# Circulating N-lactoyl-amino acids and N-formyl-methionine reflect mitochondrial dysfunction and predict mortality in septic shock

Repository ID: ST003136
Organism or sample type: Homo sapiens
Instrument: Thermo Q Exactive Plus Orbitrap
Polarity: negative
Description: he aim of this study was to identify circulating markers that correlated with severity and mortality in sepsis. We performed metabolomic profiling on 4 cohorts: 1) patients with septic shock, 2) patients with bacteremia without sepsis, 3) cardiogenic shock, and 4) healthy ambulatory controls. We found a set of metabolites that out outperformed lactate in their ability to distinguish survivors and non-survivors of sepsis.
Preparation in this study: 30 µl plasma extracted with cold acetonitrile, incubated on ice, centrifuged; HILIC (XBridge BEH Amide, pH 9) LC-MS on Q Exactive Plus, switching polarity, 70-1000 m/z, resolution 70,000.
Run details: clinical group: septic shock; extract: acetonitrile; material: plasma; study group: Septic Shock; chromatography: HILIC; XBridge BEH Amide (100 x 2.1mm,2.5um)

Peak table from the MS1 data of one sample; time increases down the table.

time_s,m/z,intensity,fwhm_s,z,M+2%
359,514.051,2.4e5,5,-,-
359,596.054,2.3e5,8,-,-
359,400.072,1.3e5,12,-,-
359,305.086,1.3e5,7,-,-
360,141.042,6.1e5,24,-,-
360,377.055,4.4e5,7,-,-
360,599.064,3.4e5,6,-,-
360,155.033,3.4e5,33,-,-
360,681.068,2.7e5,6,-,-
360,79.451,2.7e5,8,-,-
360,576.998,2.2e5,29,-,-
360,966.961,2.1e5,10,-,-
360,920.548,1.9e5,17,-,-
360,422.054,1.4e5,12,-,-
361,295.052,4.2e5,8,-,-
361,459.059,2.3e5,6,-,-
361,845.966,1.6e5,8,-,-
362,401.055,3.7e5,5,-,-
362,118.970,2.5e5,23,-,-
362,132.031,1.8e5,13,-,-
362,114.020,1.7e5,29,-,-
362,247.985,1.1e5,9,-,-
364,275.039,8.6e5,6,-,-
364,319.052,6.7e5,5,-,-
364,222.911,3.8e5,22,-,-
364,483.059,2.8e5,5,-,-
364,565.062,1.4e5,6,-,-
364,111.020,1.2e5,9,-,-
365,223.132,3.6e5,35,-,-
365,124.047,1.3e5,11,-,-
366,256.092,7.8e5,6,-,-
366,119.017,6.1e5,20,-,-
366,168.028,4.0e5,6,-,-
366,332.084,3.9e5,7,-,-
366,250.031,3.9e5,5,-,-
366,179.038,2.9e5,26,-,-
366,496.091,2.1e5,8,-,-
366,845.465,2.0e5,18,-,-
366,154.012,1.9e5,9,-,-
366,578.094,1.7e5,5,-,-
366,950.928,1.7e5,14,-,-
366,143.991,1.6e5,8,-,-
366,204.971,1.5e5,10,-,-
367,174.088,6.9e5,6,-,-
367,131.083,5.4e5,7,-,-
367,414.087,4.0e5,6,-,-
367,455.129,3.0e5,5,-,-
367,553.988,2.8e5,17,-,-
367,352.997,1.3e5,5,-,-
367,414.037,9.7e4,5,-,-
367,99.039,8.9e4,18,-,-
369,802.954,3.1e5,10,-,-
369,741.956,1.9e5,6,-,-
369,354.016,1.1e5,10,-,-
371,264.016,6.7e5,35,-,-
371,304.845,5.1e5,16,-,-
371,533.992,5.1e5,9,-,-
371,647.972,4.2e5,16,-,-
371,305.204,4.0e5,9,-,-
371,592.029,3.8e5,9,-,-
371,81.991,3.7e5,13,-,-
371,815.943,3.2e5,9,-,-
371,804.465,2.9e5,17,-,-
371,770.978,2.8e5,8,-,-
371,938.947,2.7e5,9,-,-
371,265.017,2.4e5,11,-,-
371,763.965,2.4e5,10,-,-
371,884.957,2.3e5,22,-,-
371,289.012,2.2e5,9,-,-
371,868.926,1.9e5,9,-,-
371,468.693,1.9e5,12,-,-
371,856.944,1.7e5,16,-,-
371,781.003,1.5e5,9,-,-
371,127.004,1.4e5,16,-,-
371,123.956,1.3e5,31,-,-
371,215.010,1.0e5,45,-,-
371,94.981,9.0e4,9,-,-
372,696.990,8.4e5,23,-,-
372,125.005,8.4e5,31,-,-
372,961.047,6.5e5,7,-,-
372,411.991,4.2e5,33,1,-
372,594.990,3.9e5,9,2,-
372,534.017,3.8e5,8,-,-
372,305.000,3.7e5,8,-,-
372,635.992,3.7e5,8,-,-
372,688.974,3.7e5,11,-,-
372,850.024,3.4e5,6,-,-
372,79.452,3.3e5,8,-,-
372,751.483,3.3e5,9,-,-
372,967.967,3.0e5,10,-,-
372,144.025,2.9e5,8,-,-
372,347.021,2.8e5,33,-,-
372,73.002,2.7e5,17,-,-
372,774.942,2.2e5,14,-,-
372,722.461,2.0e5,9,-,-
372,133.015,1.6e5,7,-,-
372,74.025,1.3e5,16,-,-
373,985.009,8.3e5,8,-,-
373,832.984,7.5e5,7,-,-
373,70.340,7.3e5,7,-,-
